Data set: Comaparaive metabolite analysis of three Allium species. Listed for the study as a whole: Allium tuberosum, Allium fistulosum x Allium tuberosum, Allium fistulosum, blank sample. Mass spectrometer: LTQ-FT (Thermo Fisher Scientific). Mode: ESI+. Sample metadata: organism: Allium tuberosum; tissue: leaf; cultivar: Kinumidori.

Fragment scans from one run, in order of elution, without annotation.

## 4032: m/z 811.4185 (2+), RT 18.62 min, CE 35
Peak m/z: 736.583 679.874 680.601 1164.527 788.089 737.562 666.111 1165.604 723.120 722.439 1221.574 1065.511 801.644 793.409
Relative intensity: 1.00 0.30 0.26 0.19 0.17 0.16 0.13 0.12 0.08 0.08 0.06 0.06 0.05 0.05

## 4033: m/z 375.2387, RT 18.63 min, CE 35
Peak m/z: 308.037 357.089 329.164 213.168 359.143 261.073 164.106 347.071 285.065 315.357 303.111 177.178 212.235 195.010
Relative intensity: 1.00 0.91 0.41 0.39 0.29 0.20 0.19 0.18 0.18 0.16 0.14 0.14 0.13 0.12

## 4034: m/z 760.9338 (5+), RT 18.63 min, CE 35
Peak m/z: 914.600 731.669 748.797 735.239 918.470 745.449 750.658 919.258 923.562 728.128 922.703 913.971 741.681 749.583
Relative intensity: 1.00 0.97 0.89 0.84 0.80 0.73 0.68 0.56 0.55 0.52 0.50 0.50 0.42 0.41

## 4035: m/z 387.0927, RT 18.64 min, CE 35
Peak m/z: 371.962 368.797 353.995 351.113 355.809 371.176 340.015 338.996 167.067 343.124 373.755 352.972 356.774 350.154
Relative intensity: 1.00 0.73 0.73 0.72 0.48 0.21 0.14 0.12 0.08 0.08 0.05 0.05 0.04 0.04

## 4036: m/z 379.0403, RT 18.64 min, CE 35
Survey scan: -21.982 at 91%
Peak m/z: 311.026 310.019
Relative intensity: 1.00 0.36

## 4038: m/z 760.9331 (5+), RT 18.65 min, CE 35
Peak m/z: 731.636 748.903 918.697 735.161 914.163 923.353 751.043 922.522 901.903 746.943 741.265 914.931 752.112 747.964
Relative intensity: 1.00 0.87 0.87 0.81 0.61 0.34 0.30 0.29 0.24 0.24 0.23 0.21 0.21 0.20

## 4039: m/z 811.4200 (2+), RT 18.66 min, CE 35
Peak m/z: 736.612 680.121 737.496 788.120 1164.597 1165.566 723.123 680.995 666.515 1221.575 1065.521 793.234 665.797 722.368
Relative intensity: 1.00 0.53 0.22 0.21 0.18 0.12 0.10 0.10 0.08 0.08 0.08 0.07 0.07 0.07

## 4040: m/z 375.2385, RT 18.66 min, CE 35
Peak m/z: 357.133 308.069 329.135 213.221 339.185 309.089 347.119 366.192 331.107 345.005 299.104 333.136 297.180 230.962
Relative intensity: 1.00 0.61 0.46 0.36 0.31 0.23 0.16 0.15 0.13 0.11 0.11 0.10 0.09 0.09

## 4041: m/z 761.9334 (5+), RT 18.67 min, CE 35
Peak m/z: 731.644 914.089 735.091 750.810 918.528 749.109 919.364 747.098 748.467 914.832 738.999 910.110 741.632 922.902
Relative intensity: 1.00 0.61 0.58 0.58 0.57 0.42 0.40 0.33 0.30 0.26 0.24 0.23 0.22 0.22

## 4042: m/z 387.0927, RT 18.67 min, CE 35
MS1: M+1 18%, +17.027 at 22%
Peak m/z: 371.945 350.928 354.065 368.857 355.978 371.061 338.971 339.945 355.300 167.145 368.253 352.884 343.084 325.243
Relative intensity: 1.00 0.77 0.72 0.59 0.46 0.20 0.14 0.12 0.12 0.12 0.10 0.08 0.05 0.04

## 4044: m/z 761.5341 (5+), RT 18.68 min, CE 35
Peak m/z: 731.502 750.807 735.414 918.444 748.580 919.260 914.260 749.302 745.550 752.407 726.164 732.169 909.829 741.238
Relative intensity: 1.00 0.95 0.76 0.68 0.67 0.64 0.60 0.46 0.38 0.36 0.36 0.33 0.29 0.27

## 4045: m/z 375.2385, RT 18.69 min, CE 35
Peak m/z: 356.982 308.051 213.091 329.200 285.115 261.068 317.273 301.356 358.351 347.176 177.189 331.289 247.083 269.160
Relative intensity: 1.00 0.86 0.45 0.29 0.28 0.26 0.22 0.19 0.15 0.12 0.12 0.10 0.10 0.09

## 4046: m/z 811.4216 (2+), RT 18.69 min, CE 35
Peak m/z: 736.326 737.068 680.522 679.819 1164.575 722.622 788.682 666.104 787.885 1165.561 793.319 1065.577 1221.553 801.735
Relative intensity: 1.00 0.88 0.51 0.43 0.26 0.26 0.21 0.21 0.19 0.17 0.12 0.12 0.11 0.11

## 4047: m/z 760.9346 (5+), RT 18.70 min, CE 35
Peak m/z: 918.656 914.236 748.856 731.595 735.207 750.824 747.050 745.336 728.185 922.339 926.118 741.215 923.306 726.256
Relative intensity: 1.00 0.83 0.81 0.79 0.68 0.38 0.36 0.31 0.27 0.26 0.26 0.25 0.24 0.22

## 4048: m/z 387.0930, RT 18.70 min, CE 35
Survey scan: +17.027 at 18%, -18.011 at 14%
Peak m/z: 371.963 368.760 354.041 350.993 355.967 371.074 167.116 339.960 339.023 325.201 355.196 210.987 353.174 373.818
Relative intensity: 1.00 0.85 0.81 0.80 0.40 0.20 0.17 0.16 0.14 0.08 0.07 0.05 0.05 0.05

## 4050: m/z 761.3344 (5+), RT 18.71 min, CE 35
Peak m/z: 731.575 918.521 750.712 914.267 735.308 748.866 919.218 923.342 909.795 901.892 738.969 886.499 741.403 726.339
Relative intensity: 1.00 1.00 1.00 0.92 0.86 0.86 0.56 0.46 0.40 0.34 0.32 0.30 0.29 0.28

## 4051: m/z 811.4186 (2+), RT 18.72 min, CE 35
Peak m/z: 736.371 737.078 680.105 788.144 1164.588 666.085 722.637 1165.569 681.005 1065.460 793.238 801.669 1221.653 994.507
Relative intensity: 1.00 0.96 0.86 0.29 0.27 0.24 0.20 0.19 0.16 0.13 0.11 0.10 0.10 0.08

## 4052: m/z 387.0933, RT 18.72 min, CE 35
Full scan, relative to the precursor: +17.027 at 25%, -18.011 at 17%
Peak m/z: 371.992 368.785 350.925 354.053 355.876 371.012 167.212 339.023 339.939 325.144 353.240 211.085 225.245 356.796
Relative intensity: 1.00 0.86 0.80 0.78 0.51 0.19 0.19 0.14 0.13 0.12 0.12 0.06 0.05 0.05

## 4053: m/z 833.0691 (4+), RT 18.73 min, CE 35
Peak m/z: 821.707 1072.797 1078.163 1028.912 1029.725 1067.177 1023.161 817.166 1073.677 1019.661 793.554 818.012 819.456 1057.718
Relative intensity: 1.00 0.96 0.95 0.91 0.91 0.74 0.63 0.54 0.42 0.38 0.37 0.36 0.35 0.34

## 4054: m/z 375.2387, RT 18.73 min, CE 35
Peak m/z: 357.095 307.993 359.096 261.064 329.147 359.978 358.322 285.277 213.108 347.154 314.128 310.756 365.909 345.078
Relative intensity: 1.00 0.95 0.28 0.28 0.26 0.18 0.17 0.17 0.17 0.17 0.13 0.13 0.12 0.11

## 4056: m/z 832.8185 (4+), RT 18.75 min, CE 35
Peak m/z: 1029.056 1078.213 1073.084 821.841 1067.455 1023.082 1066.523 817.162 800.361 817.947 805.289 804.529 1029.735 1072.314
Relative intensity: 1.00 0.78 0.71 0.68 0.49 0.48 0.46 0.36 0.34 0.33 0.33 0.32 0.30 0.29

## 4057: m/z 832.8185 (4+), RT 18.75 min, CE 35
Peak m/z: 1029.149 1078.014 1072.642 1066.576 1023.078 817.314 1013.904 793.424 1019.667 800.372 1060.740 804.962 821.659 819.564
Relative intensity: 1.00 0.68 0.68 0.60 0.59 0.55 0.38 0.27 0.26 0.26 0.26 0.21 0.20 0.20

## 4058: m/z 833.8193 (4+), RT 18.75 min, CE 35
Peak m/z: 1066.797 1028.966 821.783 1029.715 1078.346 1072.970 1023.017 1023.828 817.193 1077.483 793.056 794.027 1072.027 1020.164
Relative intensity: 1.00 0.98 0.94 0.78 0.72 0.64 0.61 0.47 0.44 0.38 0.37 0.36 0.36 0.35

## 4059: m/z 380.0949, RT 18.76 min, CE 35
Peak m/z: 251.048 311.930 305.017 208.922 233.968 177.105
Relative intensity: 1.00 0.55 0.13 0.12 0.05 0.04

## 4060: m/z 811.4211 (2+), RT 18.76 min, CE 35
Peak m/z: 736.650 680.574 679.861 1164.541 788.122 737.519 722.578 666.112 1165.603 1065.540 1221.569 801.714 793.447 727.662
Relative intensity: 1.00 0.25 0.24 0.17 0.17 0.15 0.13 0.12 0.11 0.08 0.06 0.06 0.06 0.05

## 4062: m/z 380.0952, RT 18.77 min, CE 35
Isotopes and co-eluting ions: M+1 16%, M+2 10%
Peak m/z: 250.994 311.896 209.012 305.016 234.056 177.094
Relative intensity: 1.00 0.30 0.12 0.11 0.05 0.04

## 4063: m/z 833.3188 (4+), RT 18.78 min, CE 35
Peak m/z: 1029.094 1072.431 821.714 1066.651 1078.626 1073.242 817.146 1077.999 1023.082 804.940 1029.936 1020.316 1014.071 1067.647
Relative intensity: 1.00 0.61 0.54 0.52 0.40 0.38 0.36 0.35 0.34 0.28 0.26 0.26 0.20 0.19

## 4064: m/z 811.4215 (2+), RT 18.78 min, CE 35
Peak m/z: 736.599 680.129 1164.547 737.522 788.600 666.050 722.743 1165.538 787.858 1065.474 793.114 681.027 1221.591 794.013
Relative intensity: 1.00 0.46 0.18 0.18 0.14 0.12 0.12 0.11 0.10 0.08 0.08 0.06 0.06 0.06

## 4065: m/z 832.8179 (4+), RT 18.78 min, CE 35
Peak m/z: 1029.049 1072.765 1078.159 1066.564 817.260 1023.015 1019.968 793.505 821.844 800.361 805.138 1067.284 1071.926 1060.679
Relative intensity: 1.00 0.97 0.63 0.50 0.50 0.41 0.36 0.28 0.26 0.26 0.25 0.20 0.20 0.19

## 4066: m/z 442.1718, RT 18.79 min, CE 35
Peak m/z: 423.905 426.904 405.979 280.032 326.103 397.377 318.131 310.118 413.959 398.024 433.017 292.183 312.381 309.187
Relative intensity: 1.00 0.40 0.39 0.12 0.08 0.06 0.05 0.05 0.05 0.05 0.04 0.04 0.03 0.03
